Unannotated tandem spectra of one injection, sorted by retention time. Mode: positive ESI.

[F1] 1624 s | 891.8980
268.3010 | 68 / 338.3068 | 145 / 341.3539 | 1000 / 605.6005 | 729 / 891.9008 | 44

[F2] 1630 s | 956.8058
352.2653 | 18 / 478.4080 | 59 / 496.2980 | 40 / 605.6449 | 23 / 606.6937 | 32 / 615.5581 | 31 / 657.6463 | 166 / 658.5588 | 208 / 671.6115 | 23 / 672.5892 | 47 / 673.6858 | 32 / 674.6931 | 47 / 684.6021 | 22 / 700.6237 | 73 / 718.6495 | 149 / 774.0550 | 19 / 797.6755 | 18 / 810.9910 | 18 / 874.5627 | 23 / 888.8531 | 31 / 895.8828 | 28 / 896.7073 | 56 / 910.8667 | 89 / 914.0210 | 42 / 938.0330 | 55 / 938.9432 | 174 / 939.7436 | 20 / 956.8117 | 1000

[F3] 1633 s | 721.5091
183.9828 | 983 / 185.0511 | 273 / 221.1054 | 158 / 282.3042 | 172 / 323.2589 | 208 / 329.1980 | 169 / 338.3980 | 236 / 354.2592 | 175 / 362.3372 | 221 / 363.3876 | 265 / 364.3915 | 555 / 366.3235 | 242 / 367.4369 | 158 / 397.3331 | 650 / 437.4076 | 227 / 490.3627 | 185 / 580.7245 | 200 / 601.4906 | 228 / 636.3465 | 259 / 638.8690 | 258 / 639.6180 | 243 / 660.6079 | 337 / 661.5543 | 730 / 663.5123 | 439 / 678.7892 | 278 / 702.6318 | 519 / 703.7725 | 1000 / 704.5144 | 249

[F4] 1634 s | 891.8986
268.3004 | 67 / 338.3062 | 145 / 341.3533 | 1000 / 605.5992 | 703 / 891.9029 | 38

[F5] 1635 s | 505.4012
121.0555 | 63 / 151.1980 | 85 / 168.0300 | 85 / 249.3003 | 64 / 252.8452 | 684 / 271.0067 | 113 / 281.0493 | 119 / 321.0870 | 96 / 329.2418 | 93 / 341.2321 | 59 / 364.3166 | 62 / 370.9833 | 116 / 378.4129 | 72 / 379.2912 | 133 / 420.4087 | 56 / 423.0644 | 68 / 427.3078 | 57 / 433.4819 | 152 / 437.0613 | 72 / 445.2489 | 237 / 446.2692 | 128 / 447.1179 | 126 / 461.3889 | 77 / 486.5154 | 117 / 487.4073 | 1000 / 488.3423 | 544 / 496.0411 | 113 / 496.9684 | 247

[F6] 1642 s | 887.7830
112.9333 | 109 / 137.9375 | 145 / 184.0737 | 1000 / 192.1500 | 144 / 202.0292 | 116 / 208.9647 | 127 / 277.0566 | 118 / 283.7412 | 143 / 412.3541 | 134 / 445.0571 | 155 / 555.3156 | 142 / 601.5752 | 134 / 605.5146 | 263 / 631.5327 | 230 / 664.6260 | 137 / 817.1289 | 147 / 823.2889 | 131 / 827.7069 | 138 / 828.3857 | 133 / 877.9782 | 136

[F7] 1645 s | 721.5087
184.0923 | 732 / 185.1278 | 144 / 284.8670 | 109 / 292.2625 | 103 / 338.3972 | 129 / 364.3903 | 166 / 366.3739 | 148 / 441.2507 | 109 / 449.4639 | 171 / 453.4008 | 141 / 455.3532 | 313 / 489.1032 | 119 / 524.1636 | 141 / 533.3019 | 133 / 563.6185 | 195 / 579.4778 | 112 / 580.4174 | 229 / 636.7004 | 163 / 639.3965 | 160 / 659.9476 | 134 / 661.5274 | 300 / 662.1472 | 171 / 663.4104 | 369 / 665.6497 | 168 / 685.7817 | 124 / 702.8611 | 506 / 703.7220 | 1000 / 704.7213 | 143

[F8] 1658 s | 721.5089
184.0351 | 858 / 292.2897 | 117 / 293.1752 | 118 / 310.2994 | 212 / 357.3402 | 106 / 365.4222 | 479 / 366.4084 | 383 / 382.4256 | 341 / 397.2866 | 303 / 415.1418 | 115 / 479.4268 | 176 / 581.4718 | 106 / 589.6208 | 258 / 596.0776 | 110 / 597.6071 | 107 / 605.7745 | 103 / 623.6651 | 265 / 634.8842 | 116 / 636.4036 | 137 / 647.5073 | 278 / 660.7477 | 383 / 661.6761 | 669 / 663.6243 | 526 / 694.7856 | 109 / 702.8654 | 382 / 703.8143 | 1000 / 704.5384 | 104 / 713.3348 | 123

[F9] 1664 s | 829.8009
95.0864 | 272 / 107.1444 | 108 / 109.1023 | 145 / 225.2231 | 174 / 239.2387 | 141 / 272.2987 | 107 / 451.4492 | 112 / 523.4728 | 665 / 524.4780 | 470 / 525.4754 | 388 / 545.4564 | 205 / 546.4559 | 511 / 547.4670 | 217 / 549.4952 | 243 / 550.4924 | 587 / 551.4987 | 442 / 552.5105 | 153 / 570.5507 | 1000 / 571.4766 | 163 / 572.4734 | 365 / 573.4785 | 514 / 577.5278 | 184 / 578.5258 | 481 / 579.5253 | 489 / 599.5084 | 129 / 600.5155 | 291 / 601.5133 | 373 / 602.5198 | 179

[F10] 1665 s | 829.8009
523.6631 | 350 / 524.5930 | 833 / 525.5112 | 352 / 569.6036 | 70 / 570.2106 | 335 / 571.2192 | 1000 / 572.2649 | 355 / 600.5953 | 21 / 812.8500 | 53

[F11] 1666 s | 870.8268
253.2329 | 275 / 299.3634 | 232 / 326.4025 | 263 / 439.5344 | 546 / 540.5036 | 195 / 551.6870 | 294 / 562.4759 | 82 / 566.4362 | 510 / 569.5233 | 143 / 597.7494 | 148 / 602.8212 | 424 / 605.7028 | 448 / 614.4779 | 205 / 633.5114 | 274 / 640.6349 | 106 / 685.5900 | 153 / 718.2706 | 95 / 728.5172 | 301 / 770.9182 | 613 / 774.6588 | 90 / 811.8611 | 190 / 814.7161 | 122 / 824.7385 | 145 / 834.5805 | 412 / 837.1088 | 420 / 852.1481 | 502 / 853.1267 | 1000 / 853.8328 | 430

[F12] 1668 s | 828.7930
523.5899 | 177 / 545.5981 | 163 / 546.5927 | 55 / 549.6396 | 42 / 568.8406 | 36 / 569.8221 | 1000 / 571.6067 | 312 / 572.5897 | 125 / 573.5798 | 62 / 574.6033 | 21 / 577.6298 | 30 / 599.5956 | 213 / 600.6052 | 88 / 811.9008 | 20

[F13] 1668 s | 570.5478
121.0816 | 59 / 123.1199 | 48 / 125.1142 | 26 / 135.0872 | 102 / 137.1127 | 47 / 149.1050 | 68 / 151.1738 | 36 / 153.1783 | 22 / 158.1664 | 36 / 163.1576 | 39 / 225.1863 | 548 / 254.3025 | 246 / 271.3224 | 82 / 272.3356 | 1000 / 299.3073 | 140 / 328.3887 | 148

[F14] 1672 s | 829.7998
523.4796 | 145 / 524.4877 | 232 / 569.5905 | 30 / 570.5823 | 532 / 571.5468 | 1000 / 572.5585 | 33 / 573.4745 | 36 / 813.7920 | 46

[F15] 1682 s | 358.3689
106.0877 | 123 / 231.9654 | 40 / 268.2538 | 170 / 297.3426 | 25 / 300.2888 | 102 / 310.2409 | 56 / 339.3738 | 301 / 341.4091 | 46 / 358.3643 | 1000

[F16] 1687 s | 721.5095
184.0608 | 273 / 281.2115 | 67 / 351.2296 | 1000 / 352.2944 | 971 / 353.2281 | 289 / 360.3748 | 63 / 365.3120 | 88 / 366.3855 | 60 / 383.2891 | 74 / 397.3682 | 104 / 411.3696 | 131 / 423.3143 | 69 / 469.2017 | 94 / 521.4878 | 73 / 533.4285 | 95 / 595.1304 | 142 / 601.4823 | 136 / 607.4849 | 61 / 634.4634 | 77 / 636.6718 | 149 / 638.6835 | 103 / 661.7018 | 140 / 662.5416 | 95 / 663.5591 | 63 / 670.8029 | 62 / 692.4990 | 79 / 702.7507 | 256 / 703.8300 | 313

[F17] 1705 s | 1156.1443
268.3008 | 109 / 269.3041 | 22 / 338.3064 | 271 / 339.3096 | 63 / 605.6000 | 1000 / 606.6031 | 591

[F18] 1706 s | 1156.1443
268.3167 | 42 / 338.3554 | 132 / 605.6774 | 1000 / 606.3292 | 386 / 1138.0966 | 91

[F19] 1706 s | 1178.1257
130.9037 | 55 / 131.0152 | 47 / 131.1266 | 15 / 840.8289 | 7 / 1160.1165 | 8 / 1178.1276 | 1000

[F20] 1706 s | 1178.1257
840.9748 | 688 / 842.0299 | 236 / 914.0031 | 158 / 1160.3223 | 1000 / 1161.3411 | 629 / 1162.2944 | 310

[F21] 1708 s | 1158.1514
268.3010 | 96 / 269.3044 | 42 / 338.3068 | 234 / 339.3099 | 129 / 605.6008 | 678 / 606.6036 | 1000 / 607.6069 | 274 / 1158.1515 | 32

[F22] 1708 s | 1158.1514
338.3722 | 105 / 339.3757 | 54 / 605.8422 | 1000 / 606.6353 | 744 / 607.3232 | 718 / 1139.1205 | 122 / 1140.1604 | 49

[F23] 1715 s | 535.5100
113.0970 | 399 / 123.0888 | 426 / 127.1646 | 508 / 141.1838 | 782 / 149.1860 | 212 / 155.1979 | 372 / 163.2138 | 194 / 169.2144 | 313 / 177.2254 | 144 / 197.2245 | 101 / 211.1679 | 82 / 223.2763 | 174 / 225.2581 | 688 / 235.2151 | 96 / 263.2553 | 825 / 269.3280 | 133 / 280.7188 | 296 / 295.3336 | 711 / 307.3239 | 1000 / 311.3184 | 83 / 391.9783 | 118 / 414.9807 | 117 / 453.2871 | 69 / 475.2472 | 187 / 477.1670 | 168 / 488.7287 | 82 / 517.4341 | 223 / 518.3922 | 128

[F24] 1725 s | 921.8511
281.2365 | 173 / 547.0377 | 155 / 563.0181 | 153 / 563.6735 | 1000 / 591.6891 | 207 / 592.5215 | 122 / 607.5956 | 189 / 621.4245 | 281 / 622.5374 | 329 / 625.6935 | 149 / 627.7175 | 219 / 628.5790 | 136 / 633.7403 | 132 / 634.8854 | 131 / 635.7027 | 155 / 637.5171 | 596 / 639.6021 | 684 / 641.5566 | 216 / 645.6514 | 121 / 657.4349 | 89 / 665.6193 | 223 / 679.7319 | 675 / 681.7714 | 251 / 729.5508 | 280 / 765.5303 | 119 / 789.7680 | 115 / 903.7673 | 249 / 904.8040 | 203

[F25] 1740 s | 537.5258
99.1279 | 172 / 111.1414 | 21 / 113.0372 | 90 / 123.0985 | 65 / 137.1694 | 72 / 141.1776 | 273 / 155.0981 | 243 / 225.2176 | 329 / 239.2393 | 172 / 253.2981 | 39 / 257.3137 | 57 / 263.3126 | 338 / 280.2918 | 94 / 281.3178 | 1000 / 282.2831 | 39 / 291.2700 | 29 / 309.3525 | 47 / 479.4858 | 27 / 519.8831 | 40

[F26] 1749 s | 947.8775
563.4987 | 16 / 589.5728 | 16 / 592.5322 | 60 / 618.8487 | 19 / 619.6138 | 36 / 620.7816 | 40 / 625.3358 | 20 / 632.8771 | 20 / 648.6588 | 33 / 660.5844 | 94 / 662.0909 | 18 / 663.7282 | 19 / 665.8601 | 58 / 687.6390 | 36 / 688.7850 | 23 / 695.4256 | 34 / 697.8130 | 26 / 823.8899 | 32 / 827.9329 | 24 / 830.3168 | 18 / 887.8903 | 80 / 890.0422 | 36 / 901.5438 | 31 / 910.0836 | 18 / 929.0638 | 18 / 929.9565 | 56 / 931.4758 | 29 / 947.8677 | 1000

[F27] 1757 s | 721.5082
184.0737 | 859 / 248.2609 | 138 / 291.2883 | 143 / 326.0486 | 131 / 330.1587 | 126 / 385.3212 | 173 / 397.4039 | 684 / 465.3049 | 174 / 478.5593 | 249 / 496.7277 | 155 / 560.0182 | 162 / 574.8577 | 132 / 587.2913 | 208 / 597.5248 | 154 / 632.7468 | 118 / 636.6480 | 265 / 639.2714 | 165 / 647.9625 | 114 / 649.8356 | 153 / 660.7570 | 142 / 661.5992 | 213 / 663.6003 | 615 / 677.2402 | 169 / 678.7705 | 199 / 699.5509 | 112 / 702.9164 | 671 / 703.7969 | 1000 / 704.6815 | 149

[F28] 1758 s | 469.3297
171.0236 | 28 / 319.0986 | 22 / 329.1623 | 1000 / 337.3375 | 33 / 338.3714 | 24 / 342.8353 | 21 / 384.3083 | 29 / 387.1808 | 102 / 409.3390 | 95 / 411.1522 | 119 / 427.3490 | 27 / 451.4244 | 54 / 452.3582 | 95

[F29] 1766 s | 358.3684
124.1596 | 24 / 127.9937 | 35 / 228.1062 | 45 / 232.1922 | 68 / 253.2600 | 45 / 285.7084 | 78 / 296.3199 | 127 / 338.3373 | 80 / 339.3622 | 684 / 340.3816 | 1000

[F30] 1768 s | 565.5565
123.1098 | 180 / 127.1590 | 199 / 141.0230 | 367 / 151.1568 | 57 / 155.0738 | 415 / 165.1577 | 73 / 169.1272 | 428 / 183.0611 | 254 / 193.2127 | 73 / 197.2117 | 167 / 207.2511 | 50 / 221.2829 | 52 / 225.2301 | 151 / 239.2460 | 282 / 253.3176 | 388 / 257.1718 | 157 / 281.2250 | 589 / 282.3325 | 73 / 291.2328 | 732 / 297.2722 | 541 / 308.2943 | 111 / 309.2571 | 1000 / 310.2710 | 54 / 325.3931 | 146 / 327.3292 | 93 / 505.4168 | 64 / 547.3702 | 198 / 548.4429 | 88

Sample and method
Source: Homo sapiens
Mass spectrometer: LTQ Orbitrap Velos
Treatment: viral protein ORF3a plasmid
Time: 48 h
Material: cells
Strain: HEK293T
Project: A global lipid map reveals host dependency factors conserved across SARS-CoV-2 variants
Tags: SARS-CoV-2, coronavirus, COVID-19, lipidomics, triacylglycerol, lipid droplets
